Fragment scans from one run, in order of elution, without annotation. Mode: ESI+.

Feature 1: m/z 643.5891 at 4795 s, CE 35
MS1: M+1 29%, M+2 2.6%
m/z:
626.2711; 267.0745; 450.3392; 622.3151; 562.8722; 414.4815; 318.3887; 415.3554; 509.4725; 530.0370; 598.2131; 573.8641; 409.0131; 403.4085; 432.1019
int:
100; 54; 46; 34; 34; 32; 32; 32; 32; 29; 29; 26; 23; 23; 17

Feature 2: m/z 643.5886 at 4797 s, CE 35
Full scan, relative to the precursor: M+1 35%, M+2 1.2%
m/z:
625.4402; 597.4097; 626.6652; 453.4489; 598.4218; 631.1154; 346.4006; 487.0573; 616.8555; 432.9094; 607.3976; 619.7459; 367.2814; 262.2621; 608.3205; 637.4401; 434.4169; 601.5926; 616.0659; 529.5241; 389.0023; 372.3967; 643.5902
int:
100; 47; 35; 28; 22; 20; 19; 18; 17; 16; 16; 14; 13; 11; 11; 11; 9; 9; 9; 8; 8; 8; 7

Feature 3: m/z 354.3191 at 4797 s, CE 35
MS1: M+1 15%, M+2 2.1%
m/z:
313.2823; 331.1389; 336.3806; 295.3452; 337.3466; 338.2340; 111.0613
int:
100; 49; 13; 6; 2; 1; 1

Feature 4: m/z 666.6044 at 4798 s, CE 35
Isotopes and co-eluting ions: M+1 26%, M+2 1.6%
m/z:
648.8734; 639.4839; 648.2512; 629.3723; 409.9909; 491.4025; 481.3535; 314.2048; 225.0782; 334.1735; 568.7159; 312.3333; 500.9390; 592.9164; 631.5900; 615.7090; 532.5276; 630.0941; 496.2115; 606.4744; 621.2771; 622.5120; 612.1858
int:
100; 73; 68; 64; 55; 46; 42; 42; 39; 39; 39; 36; 36; 36; 36; 35; 32; 32; 32; 26; 26; 23; 19

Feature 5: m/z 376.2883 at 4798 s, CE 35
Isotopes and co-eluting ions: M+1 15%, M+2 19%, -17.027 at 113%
m/z:
327.3546; 357.4025; 339.3450; 121.9696; 295.2133; 341.4217; 151.0989; 367.2175; 359.8833; 197.9910; 354.3855; 117.9144
int:
100; 52; 7; 4; 4; 4; 3; 2; 2; 1; 1; 1

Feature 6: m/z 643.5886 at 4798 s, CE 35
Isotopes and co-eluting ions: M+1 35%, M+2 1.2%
m/z:
627.4911; 598.3415; 531.1397; 613.6954; 636.9695; 353.3939; 635.1879; 436.1979; 579.5618; 484.0626; 626.4828; 198.7923; 582.9883; 612.3320; 262.2091
int:
100; 25; 25; 19; 16; 16; 16; 16; 16; 15; 15; 13; 12; 12; 12

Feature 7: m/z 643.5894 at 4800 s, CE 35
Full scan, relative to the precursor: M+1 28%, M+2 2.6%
m/z:
624.9628; 525.2789; 625.5745; 349.2777; 495.1426; 619.8419; 579.4582; 581.3419; 397.1456; 424.4449; 355.3396; 587.3369; 481.3801; 493.1707; 634.2822; 498.9353; 565.6128; 640.0172; 335.2986; 517.4257; 607.0826
int:
100; 46; 43; 41; 33; 33; 33; 28; 26; 26; 20; 20; 20; 18; 18; 17; 17; 17; 15; 13; 13

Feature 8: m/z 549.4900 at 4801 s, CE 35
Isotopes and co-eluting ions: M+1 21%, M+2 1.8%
m/z:
531.1111; 313.3407; 239.2264; 503.5803; 532.0385; 237.2134; 281.1015; 509.4024; 444.0686; 427.9503; 521.2408; 537.1365; 480.9390; 426.9466; 508.2828; 159.0542; 267.1653; 489.5103; 425.1763; 283.0829; 165.1198; 298.3292; 457.3975; 375.1743; 459.1346; 462.4531; 198.0812; 525.5781
int:
100; 44; 31; 31; 26; 19; 19; 14; 12; 10; 10; 10; 9; 9; 9; 9; 8; 8; 7; 7; 7; 7; 7; 7; 6; 6; 6; 6

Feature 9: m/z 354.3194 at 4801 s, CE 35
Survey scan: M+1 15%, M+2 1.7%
m/z:
313.3278; 331.1155; 326.3881; 336.2629; 295.2596; 129.0853; 337.3593; 327.2783
int:
100; 57; 28; 10; 9; 2; 1; 1

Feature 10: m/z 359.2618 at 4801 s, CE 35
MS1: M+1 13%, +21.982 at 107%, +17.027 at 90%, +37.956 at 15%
m/z:
341.2835; 251.2938; 323.2666; 315.2207; 281.1746; 299.2302; 313.2682; 338.0216; 283.2109; 261.2897; 331.0926; 341.9143; 327.3443; 197.0686; 350.8571; 247.2129; 217.2131; 305.3425; 218.9283; 207.8162; 237.2238; 239.1899; 178.8477; 109.0454
int:
100; 27; 5; 4; 3; 3; 3; 2; 2; 2; 2; 2; 2; 2; 1; 1; 1; 1; 1; 1; 1; 1; 1; 1

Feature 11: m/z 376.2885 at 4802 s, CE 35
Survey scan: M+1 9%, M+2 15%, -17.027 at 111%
m/z:
327.3529; 357.3755; 341.2794; 328.3551; 359.2637; 150.9848; 340.3574; 335.3065; 313.3586; 122.9664; 117.8995; 120.9553; 309.0201; 256.2592; 121.9894; 260.1651; 316.3298; 363.8179; 352.7080; 119.1362
int:
100; 54; 12; 8; 5; 5; 3; 3; 3; 2; 2; 2; 2; 2; 2; 1; 1; 1; 1; 1

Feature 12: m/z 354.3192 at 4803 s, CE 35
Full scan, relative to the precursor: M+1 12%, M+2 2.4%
m/z:
313.2610; 331.0678; 326.3457; 336.2666; 295.1379; 128.9096; 296.3108
int:
100; 53; 24; 14; 6; 2; 1

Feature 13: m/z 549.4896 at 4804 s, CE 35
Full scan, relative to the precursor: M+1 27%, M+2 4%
m/z:
239.0007; 531.9920; 530.8179; 311.3111; 519.3727; 298.2286; 521.7386; 506.2319; 489.7744; 520.0412; 503.8051; 409.1740; 313.2245; 330.8163; 493.5367; 211.0516; 513.3730; 515.4736; 518.7028; 283.2183; 473.2308; 459.5219; 393.4656; 539.9996; 342.3177; 379.0999; 508.3761; 310.1247
int:
100; 55; 45; 41; 39; 28; 27; 26; 25; 25; 20; 18; 17; 16; 16; 16; 15; 15; 15; 15; 14; 12; 12; 11; 10; 10; 10; 9

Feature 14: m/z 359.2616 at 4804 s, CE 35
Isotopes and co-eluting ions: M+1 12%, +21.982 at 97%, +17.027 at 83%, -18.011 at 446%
m/z:
341.3514; 251.2757; 323.3012; 313.3239; 299.3473; 310.0098; 231.0994; 149.0595; 256.0941; 342.2918; 315.3284; 195.1972; 331.1460; 222.1682; 335.7149; 317.9740; 190.9670; 126.9841; 177.2041; 233.2876; 263.0323; 133.1280; 170.9100; 272.9717; 312.6996; 152.0409
int:
100; 14; 9; 6; 4; 3; 2; 2; 2; 2; 2; 2; 1; 1; 1; 1; 1; 1; 1; 1; 1; 1; 1; 1; 1; 1

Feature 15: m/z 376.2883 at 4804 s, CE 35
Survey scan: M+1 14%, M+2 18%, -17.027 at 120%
m/z:
327.2974; 341.3114; 334.8644; 345.2909; 151.0847; 359.3523; 122.0573; 347.9809; 186.9391; 367.2404; 349.9676; 355.6956; 270.9249; 339.7142; 206.0758; 209.2234; 291.1583; 330.1064
int:
100; 18; 13; 8; 6; 6; 3; 3; 3; 3; 3; 2; 2; 2; 2; 2; 2; 2

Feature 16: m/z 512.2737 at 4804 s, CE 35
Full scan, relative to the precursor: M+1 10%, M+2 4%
m/z:
494.1125; 423.0921; 170.9031; 440.2285; 383.3448; 451.0753; 326.3378; 466.2517; 395.3988; 439.3273; 476.1488; 492.8918; 186.0571; 280.3359; 362.1659; 390.3720; 325.2199; 467.3132; 453.3506; 344.2838
int:
100; 69; 64; 45; 41; 39; 36; 36; 36; 33; 33; 31; 31; 27; 26; 26; 21; 20; 17; 17

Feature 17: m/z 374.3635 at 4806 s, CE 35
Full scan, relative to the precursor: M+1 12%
m/z:
356.4177; 338.4063; 121.9701; 117.9693; 212.1022; 343.2837; 332.6716; 120.9738; 259.1731; 335.2253; 243.1083; 197.0287; 347.2397; 317.1100
int:
100; 12; 6; 3; 3; 3; 3; 3; 3; 2; 2; 1; 1; 1

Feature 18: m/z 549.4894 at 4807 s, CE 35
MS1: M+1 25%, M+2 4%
m/z:
531.2423; 313.3006; 502.9890; 309.3219; 501.1516; 504.0727; 487.1752; 239.0115; 327.7894; 540.5929; 211.1487; 275.0703; 440.3719; 261.9658; 283.0833; 312.3620; 381.2151; 513.2009; 534.3445; 505.5511; 176.8421; 257.3214; 427.0424; 532.2687; 406.9660; 335.3354; 508.5877
int:
100; 43; 34; 28; 20; 18; 13; 13; 7; 7; 7; 7; 7; 7; 6; 6; 6; 5; 5; 5; 5; 5; 5; 4; 4; 4; 4

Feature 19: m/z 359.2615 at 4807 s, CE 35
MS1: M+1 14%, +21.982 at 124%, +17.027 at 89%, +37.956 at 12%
m/z:
251.2636; 323.2679; 247.2533; 312.3800; 315.3497; 134.8834; 297.3376; 327.7800; 253.0804; 261.1263; 344.4049; 137.1024; 214.0367; 102.0826; 311.3742; 246.3015; 190.1844; 239.2614; 271.0475; 273.2317; 303.2443; 174.1921; 283.2006; 269.2901; 209.1616; 301.3757; 132.9875; 263.1312
int:
100; 42; 26; 25; 19; 17; 15; 14; 10; 10; 10; 8; 8; 8; 8; 8; 7; 7; 7; 7; 6; 6; 6; 6; 6; 6; 5; 5

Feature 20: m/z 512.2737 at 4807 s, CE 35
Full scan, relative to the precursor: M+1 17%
m/z:
493.3870; 494.3109; 341.2156; 482.7924; 467.2758; 495.2617; 469.7427; 423.4775; 449.1696; 468.1042; 470.5632; 452.6808; 324.1619
int:
100; 79; 45; 43; 32; 25; 21; 21; 21; 19; 19; 17; 15

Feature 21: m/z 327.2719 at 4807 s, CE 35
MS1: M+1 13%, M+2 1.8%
m/z:
310.2548; 213.0443; 228.1274; 282.2208; 214.1150; 129.0030; 311.1029; 292.6815; 143.0260; 286.8781; 109.0451; 300.2974; 156.0704; 281.2055; 227.2037; 183.0120; 272.2781; 173.9834; 297.3527; 199.0462; 240.0926; 157.9177; 155.0687; 291.2515; 266.3125; 111.0529; 145.1137; 256.2914
int:
100; 8; 6; 5; 5; 5; 4; 4; 4; 4; 3; 3; 3; 3; 2; 2; 2; 2; 2; 2; 2; 2; 2; 1; 1; 1; 1; 1

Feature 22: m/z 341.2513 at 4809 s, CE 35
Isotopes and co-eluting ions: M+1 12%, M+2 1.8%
m/z:
323.2571; 247.1686; 135.0556; 120.9480; 160.9916; 245.2422; 305.3403; 109.0381; 217.0985; 149.0088; 299.2104; 147.0531; 175.1017; 231.1928; 173.0800; 187.1055; 203.1328; 189.0972; 123.0538; 157.0376
int:
100; 4; 4; 3; 3; 2; 2; 2; 2; 2; 1; 1; 1; 1; 1; 1; 1; 1; 1; 1

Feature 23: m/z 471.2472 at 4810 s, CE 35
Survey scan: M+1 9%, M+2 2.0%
m/z:
430.0735; 217.9659; 447.4613; 448.1648; 384.1832; 272.2302; 176.9283; 453.5350; 452.8553; 415.4673; 425.3990; 411.6867; 325.2873; 230.0788; 427.1185; 209.1064; 340.1735; 434.4370; 267.3104; 320.9839; 386.3628; 296.8410; 320.1911; 421.3999; 239.1675; 455.2839; 374.2494; 331.1949
int:
100; 58; 20; 10; 7; 5; 4; 4; 4; 3; 3; 3; 3; 2; 2; 2; 2; 2; 2; 2; 2; 2; 2; 2; 1; 1; 1; 1

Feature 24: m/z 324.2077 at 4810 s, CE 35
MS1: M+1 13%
m/z:
268.1285; 212.1143; 305.1674
int:
100; 3; 1

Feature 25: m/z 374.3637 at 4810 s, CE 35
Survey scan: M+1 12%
m/z:
326.3928; 357.1512; 338.3960; 312.3589; 121.9386; 330.2115; 332.7952; 117.9480; 211.1204; 118.8475; 154.8636; 265.2663
int:
100; 7; 6; 5; 4; 3; 2; 2; 2; 1; 1; 1

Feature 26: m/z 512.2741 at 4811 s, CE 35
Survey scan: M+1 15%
m/z:
493.8720; 468.3231; 503.0593; 462.3672; 293.2534; 256.0928; 313.0214; 405.3076; 492.6972; 509.2927; 482.5361; 479.3605; 455.1114; 495.6515; 481.2619; 357.2880; 227.1370; 309.1276; 394.8958; 497.2758
int:
100; 47; 30; 23; 19; 18; 18; 16; 15; 15; 13; 13; 12; 12; 11; 11; 11; 11; 10; 9

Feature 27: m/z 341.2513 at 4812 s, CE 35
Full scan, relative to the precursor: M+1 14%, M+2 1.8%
m/z:
323.3708; 247.2854; 305.3035; 146.9715; 135.0694; 121.0132; 149.0321; 109.0054; 161.0962; 174.9972; 217.2281; 299.2521; 203.1024; 322.0833; 173.0524; 245.2882; 123.0099; 189.0538
int:
100; 5; 3; 3; 3; 3; 2; 2; 2; 2; 1; 1; 1; 1; 1; 1; 1; 1

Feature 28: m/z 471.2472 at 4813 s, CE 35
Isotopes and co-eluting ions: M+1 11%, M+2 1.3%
m/z:
430.2358; 218.0226; 447.9105; 176.9756; 453.4994; 446.9667; 299.3232; 384.3698; 313.3425; 415.0169; 461.7029; 438.1747; 220.1582; 411.7497; 173.0918; 237.0096; 362.8342; 424.6752; 435.4467; 399.3087; 462.3874; 410.2609; 391.3143; 450.2043; 227.9962; 303.9388; 205.8932; 239.1219
int:
100; 48; 11; 10; 9; 9; 6; 5; 4; 3; 3; 3; 3; 3; 3; 2; 2; 2; 2; 2; 2; 2; 2; 2; 2; 2; 2; 1

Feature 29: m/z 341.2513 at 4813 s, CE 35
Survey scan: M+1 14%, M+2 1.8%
m/z:
325.2949; 247.2746; 135.1082; 169.0495
int:
100; 2; 1; 1

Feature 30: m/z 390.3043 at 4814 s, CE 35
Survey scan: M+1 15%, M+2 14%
m/z:
341.3081; 359.1432; 372.2174; 372.9225; 323.2331; 381.6609; 374.4210; 362.4104; 255.2096
int:
100; 13; 5; 4; 3; 2; 1; 1; 1

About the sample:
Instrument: LTQ-FT (Thermo Fisher Scientific)
This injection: blank injection
Dataset: LC-MS analysis of parsley
